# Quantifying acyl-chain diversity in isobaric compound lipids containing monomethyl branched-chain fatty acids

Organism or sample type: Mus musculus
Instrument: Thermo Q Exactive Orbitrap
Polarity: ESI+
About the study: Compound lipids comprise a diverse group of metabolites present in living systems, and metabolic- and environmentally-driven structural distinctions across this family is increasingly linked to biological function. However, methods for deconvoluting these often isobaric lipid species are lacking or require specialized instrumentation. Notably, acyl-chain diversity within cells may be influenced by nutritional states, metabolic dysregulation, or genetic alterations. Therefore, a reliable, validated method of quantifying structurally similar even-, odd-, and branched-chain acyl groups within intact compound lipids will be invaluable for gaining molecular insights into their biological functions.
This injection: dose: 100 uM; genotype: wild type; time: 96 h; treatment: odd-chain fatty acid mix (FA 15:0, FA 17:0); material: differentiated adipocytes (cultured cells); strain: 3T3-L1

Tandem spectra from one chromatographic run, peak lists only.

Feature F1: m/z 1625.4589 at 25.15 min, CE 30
563.5019:999 535.4705:798 549.4876:794 561.4870:424 537.4888:402 575.5042:269 1494.2584:139 483.7094:131 1323.4321:124 1555.8091:123 875.1353:122 121.1004:111 538.0873:103 123.1164:94 137.1321:91 135.1163:90 125.1095:65 129.8792:62

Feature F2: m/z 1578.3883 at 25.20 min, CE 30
813.6884:999 787.6730:560 557.4556:94 559.4724:73 813.8451:48 415.4745:45 962.8862:45 394.1465:40

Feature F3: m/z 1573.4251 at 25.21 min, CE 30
537.4856:999 509.4577:620 535.4732:605 549.4902:514 523.4697:446 1512.8997:232 308.2291:206 469.8825:205 277.7158:164 259.1914:162 230.3220:161 224.3143:150 251.8163:148 213.2018:137 109.1007:126 120.8525:116 118.1874:108 113.9916:86

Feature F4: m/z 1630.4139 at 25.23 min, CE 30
839.7078:999 840.7067:722 814.6952:545 813.6852:529 585.4898:102 865.7224:94 1551.2157:93 563.5043:87 684.5459:81 840.8425:81 557.4561:78 601.8964:75 280.9118:66 323.2089:65 263.4743:58 323.7932:56 229.9902:53 149.6154:49 219.4252:47 124.9439:44

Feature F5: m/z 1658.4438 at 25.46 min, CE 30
853.7192:999 854.7313:852 827.7107:619 828.7088:484 571.4699:135 549.4879:97 577.5184:71 866.0464:71 1546.7103:69 519.7471:66 600.4944:66 597.4815:64 576.5132:59 902.2126:56 354.7621:55 177.0930:43 140.7132:40

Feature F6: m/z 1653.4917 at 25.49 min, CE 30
549.4866:999 577.5170:587 550.4923:526 575.5030:421 578.5175:321 551.5002:305 576.5034:216 563.5038:191 135.1158:130 552.5029:108 1522.2574:68 123.1158:68 538.4933:60 121.1003:58 634.0063:58 484.6097:57 237.2208:57 386.1109:55 265.2520:54 137.1318:52 393.1206:51 314.5260:45

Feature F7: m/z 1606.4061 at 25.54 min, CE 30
827.7106:999 801.6922:625 571.4709:119 549.4864:104 573.4842:100 545.4519:96 551.5015:91 1062.9545:81 1058.7893:66 354.5408:45 242.3155:44 315.0505:41

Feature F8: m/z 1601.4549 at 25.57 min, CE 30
549.4881:999 551.5049:854 523.4705:675 550.4924:365 552.5070:344 537.4904:310 524.4808:296 538.4901:113 1004.7535:98 1080.1832:96 239.2379:89 482.7525:80 419.1490:79 123.1165:67 237.2206:65 162.6826:54 137.1312:49 112.4389:43

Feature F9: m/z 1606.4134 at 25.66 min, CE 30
827.7122:999 828.7094:792 801.6970:761 802.6889:487 1099.9927:165 491.3333:162 616.3112:149 121.8930:66

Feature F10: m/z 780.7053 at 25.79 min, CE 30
328.9065:999 71.0852:981 92.0098:967 494.6042:920 594.3760:901 57.0699:898 174.9017:835 272.3169:834 67.9228:648

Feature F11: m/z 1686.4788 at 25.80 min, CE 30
867.7374:999 868.7450:837 841.7205:596 842.7310:493 585.4825:112 563.5031:97 586.4871:86 599.4968:59 525.3358:49 1041.6853:48

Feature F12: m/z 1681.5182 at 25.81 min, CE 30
563.5021:999 577.5184:300 589.5192:224 537.4880:200 575.4986:200 603.5386:122 591.5353:120 549.4869:101 551.5023:90 948.0967:72 478.2382:67 414.8257:66 398.1012:63 343.9997:58 135.1151:43

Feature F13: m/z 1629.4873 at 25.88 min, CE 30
537.4885:999 563.5000:790 551.5024:563 549.4864:282 565.5198:223 577.5179:195 508.9822:101 491.2627:99 255.9028:89 257.9475:83 212.5462:81 141.5505:63 155.2740:61 149.1331:60 156.7701:59 121.7068:55 123.1162:55 118.8771:54

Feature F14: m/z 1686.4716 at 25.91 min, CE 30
867.7355:999 868.7470:903 842.7328:626 841.7313:485 271.7663:104 149.8701:86 174.2475:85 127.1354:73

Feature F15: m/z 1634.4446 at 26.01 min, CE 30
841.7228:999 815.7109:717 537.4885:105 559.4658:90 585.4791:80 356.9649:63 246.5764:60 323.6938:55 376.3329:54 388.9873:50 323.2418:49 215.3852:44 208.6151:43 167.3183:42

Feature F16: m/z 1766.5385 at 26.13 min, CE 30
907.7695:999 908.7742:974 881.7599:810 882.7591:391 625.5160:271 1480.6770:232 1477.7130:199 599.5030:189 813.7675:183 963.3951:178 760.2875:173 270.3282:162 902.6525:157 211.6742:105 124.1391:74

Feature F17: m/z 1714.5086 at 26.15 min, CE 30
881.7578:999 882.7537:886 855.7335:624 856.7381:372 599.5018:175 600.5057:108 578.5302:86 1060.5911:74 328.1916:65 347.7145:59 244.2442:52 204.4628:49 192.5016:49 128.7514:43

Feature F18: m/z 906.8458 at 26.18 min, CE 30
74.0963:999

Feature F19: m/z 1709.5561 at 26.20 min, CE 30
577.5157:999 551.5030:206 603.5331:182 605.5480:125 265.2513:86 575.5021:71 577.5986:69 955.3199:59 515.3694:53 509.0717:51 260.9897:46 356.4675:45 121.1005:44 135.1152:42 341.2262:42 208.8637:41

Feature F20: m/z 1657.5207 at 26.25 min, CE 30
551.4993:999 577.5161:680 552.5078:617 578.5173:401 563.5040:187 239.2362:155 579.5320:135 565.5204:133 557.9147:102 483.0370:93 396.1276:83 302.5282:83 123.1162:73 342.3774:71 163.3862:61 202.3937:60 128.9992:53 131.9564:49

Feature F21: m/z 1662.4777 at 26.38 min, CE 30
855.7316:999 856.7430:991 829.7272:633 830.7263:469 551.5020:167 573.4857:99 858.8426:98 999.1887:95 352.4590:80 221.7462:63 183.3533:61 224.7578:58 158.9226:58 155.0682:58 144.2054:57 164.6028:57 142.2415:53 126.0194:50 139.3004:46 115.0278:42

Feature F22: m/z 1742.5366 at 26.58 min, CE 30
895.7677:999 869.7523:606 613.5172:86 1227.8125:70 1391.8688:57 548.7538:50 232.9612:41 288.5514:40

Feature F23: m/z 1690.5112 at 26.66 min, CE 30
869.7555:999 870.7598:884 843.7368:615 844.7407:512 587.4982:144 565.5205:102 1031.8685:87 674.7930:81 693.2034:80 371.7971:66 309.3139:64 359.9834:63 197.1434:59 215.7331:53 191.4369:49 146.3607:49 169.6045:47 142.4398:43 127.7458:42 132.7971:40

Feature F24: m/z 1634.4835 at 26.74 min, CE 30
813.7318:999 814.7357:896 844.7459:719 843.7349:552 555.3225:170 587.4977:162 452.0609:135 459.8134:126 271.6355:117 220.8666:106 186.5701:90 155.9948:85 122.9468:75 120.9980:71

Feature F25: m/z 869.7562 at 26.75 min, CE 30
869.7484:999 71.0857:228 95.0856:226 85.1010:165 613.5112:164 92.0095:158 81.0698:145 577.5182:140 585.4836:131 563.5029:120 109.1009:119 599.5007:105 97.1010:102 69.0698:102 591.5316:85 464.4967:70 111.1164:69 398.7072:69 67.0545:68 272.8145:63 83.0854:61

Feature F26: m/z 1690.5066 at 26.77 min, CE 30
869.7538:999 870.7638:878 844.7504:784 843.7400:724 1101.9954:257 1127.5780:243 709.7479:239 772.7434:216 328.6693:210 318.5424:209 624.6483:206 355.7262:198 487.9023:185 131.9517:150 180.7872:145 188.4726:137 151.6423:125 161.8066:121 128.2745:118 123.8581:114

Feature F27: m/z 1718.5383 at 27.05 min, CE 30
883.7736:999 857.7542:571 1543.5692:84 579.5348:75 697.0471:72 577.5198:66 605.5611:65 618.0841:57 188.3670:46

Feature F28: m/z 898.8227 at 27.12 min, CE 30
71.0854:999 641.5496:987 81.0696:895 687.6069:699 627.5180:578 91.0541:558 95.0855:549 92.0091:504 622.5819:495 97.1014:471 235.9518:463 275.9961:460 85.1009:455 83.0860:439

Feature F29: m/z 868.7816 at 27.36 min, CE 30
868.7760:999 580.5370:259 95.0852:252 92.0114:244 595.5484:238 71.0855:216 594.5504:191 581.5350:186 83.0855:182 567.5164:179 85.1010:162 88.1120:134 793.9910:124 109.1009:121 69.0698:118 227.9172:116 483.4366:115 140.8622:104 139.0133:98 69.9500:98

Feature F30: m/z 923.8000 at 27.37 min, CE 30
923.7950:999 92.0127:363 92.0066:278 88.1117:258 95.0857:242 81.0698:217 723.0859:198 122.8411:141 69.0697:140 65.9413:117

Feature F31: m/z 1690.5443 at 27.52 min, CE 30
841.7632:999 842.7648:969 872.7639:937 871.7592:775 1058.7441:226 1092.5773:223 1119.5042:197 215.1652:138 147.1479:138 208.4609:138 160.9201:102 133.1126:99

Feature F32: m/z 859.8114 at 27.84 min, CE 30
71.0855:999 85.1013:490 530.3799:364 406.8913:354 629.0607:328 185.1085:317 69.0698:294 266.9330:282

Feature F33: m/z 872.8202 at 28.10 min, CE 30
81.0695:999 95.0853:907 121.1005:612 109.1008:478 123.1160:393 107.0854:353 303.0825:291 75.0968:256

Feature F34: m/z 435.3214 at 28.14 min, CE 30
279.0483:999 92.0091:865 231.7721:828 61.0142:703

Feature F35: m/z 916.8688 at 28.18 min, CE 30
92.0128:999 92.0069:947 71.0855:890 85.1010:744 399.3963:674 69.0695:658 83.0852:643 97.1010:635 698.3927:619 453.7210:611 414.9894:596 793.2471:578 206.1256:574 688.6072:561 111.1169:496 418.1016:489 72.0791:444

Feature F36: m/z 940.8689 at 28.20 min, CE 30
71.0855:999 85.1010:768 593.5749:571 706.0684:527 330.6579:523 925.8501:513 95.0849:501 281.2093:463

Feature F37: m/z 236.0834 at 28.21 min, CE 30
236.0833:999 92.0112:112 144.0739:65 113.0433:63 92.0064:53

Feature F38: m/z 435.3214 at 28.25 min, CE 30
230.5854:999 54.4687:950

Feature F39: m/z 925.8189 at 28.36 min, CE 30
925.8090:999 92.0117:617 336.9536:457 91.9785:454 92.0072:444 642.9560:441 174.1552:428 81.0696:410 751.2013:404 542.6851:404 71.0855:382

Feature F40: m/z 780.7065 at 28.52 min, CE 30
554.0963:999 329.0705:984 704.1865:961 352.8272:905 366.9757:904 767.6957:870 362.9624:828 92.0098:799 88.1121:790 121.9247:750 65.9950:731 57.0701:594

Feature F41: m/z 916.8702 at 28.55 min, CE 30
71.0857:999 85.1010:844 565.5569:386 733.1973:319 155.9521:267 261.7126:264

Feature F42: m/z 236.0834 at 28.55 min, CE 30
236.0829:999 92.0089:230 169.9393:65 80.0260:57

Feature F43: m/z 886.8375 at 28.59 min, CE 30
81.0696:999 109.1009:469 121.1011:403 95.0856:377 575.6738:352 564.0255:333 135.1165:329 395.8953:326 149.1326:300 101.1054:292 392.3115:291

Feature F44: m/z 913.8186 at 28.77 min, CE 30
913.8098:999 549.3521:358 878.2227:325 432.2109:299 95.0849:295 707.2660:295 131.9102:280 636.3890:278 319.8886:263 83.0851:238

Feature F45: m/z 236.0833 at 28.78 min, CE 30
236.0827:999 92.0076:66 92.0117:65 129.9568:60 107.9758:50

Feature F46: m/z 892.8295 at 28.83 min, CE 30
88.1121:999 92.0091:461 474.2611:391 508.5872:388 627.5093:380 400.4543:362 540.3901:357 620.8311:351 607.1500:343 531.6227:332 193.0767:328 327.7747:315 589.5290:315 102.1276:310 103.0881:301 71.9903:281 82.9538:272

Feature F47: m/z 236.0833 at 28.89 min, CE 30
236.0832:999 92.0106:82 173.1066:62 160.0053:59 102.9469:56

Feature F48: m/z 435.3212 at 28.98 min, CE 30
417.2075:999 92.0090:934 239.8866:824 174.8205:726

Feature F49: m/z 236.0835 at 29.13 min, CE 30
236.0825:999 131.9097:45 107.9328:40 53.9617:29

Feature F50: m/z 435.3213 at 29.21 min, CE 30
92.0082:999 204.3065:329 91.8006:298 105.4364:250 57.1406:210

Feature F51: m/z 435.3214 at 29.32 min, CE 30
92.0108:999 124.0711:268 76.9913:261 57.0701:253

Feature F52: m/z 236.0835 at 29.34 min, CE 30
236.0828:999 215.8385:49 92.0087:48

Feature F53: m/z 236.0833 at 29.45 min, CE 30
236.0830:999 92.0119:125 92.0061:74 124.0843:47 57.0290:34

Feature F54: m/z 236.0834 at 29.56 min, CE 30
236.0831:999 86.0194:46 78.9596:45 56.9588:40

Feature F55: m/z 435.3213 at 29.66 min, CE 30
262.3003:999 215.1543:958 76.0274:856 67.9462:811

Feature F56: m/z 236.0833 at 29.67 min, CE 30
236.0830:999 94.8955:44 92.0119:43

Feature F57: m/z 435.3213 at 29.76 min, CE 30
225.7295:999 218.7136:986 92.0078:902 87.9109:862 103.7237:857 211.4380:855 77.3959:851 95.3426:835 67.1835:788 66.0403:776 72.3631:761 56.8162:748 56.3599:747 58.7912:746 66.6147:721

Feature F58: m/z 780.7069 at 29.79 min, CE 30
92.0113:999 92.0072:539 178.0593:413 279.3354:402 95.0854:398 71.0853:375 70.1023:339 59.0515:328

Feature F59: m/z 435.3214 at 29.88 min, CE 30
92.0102:999 203.0288:529 57.0700:486 211.7912:450 95.0852:449 129.0943:443 74.9084:403 71.0849:402

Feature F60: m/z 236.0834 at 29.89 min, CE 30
236.0832:999 202.8477:54 156.5703:51 69.7446:48 130.3671:46 53.7596:39
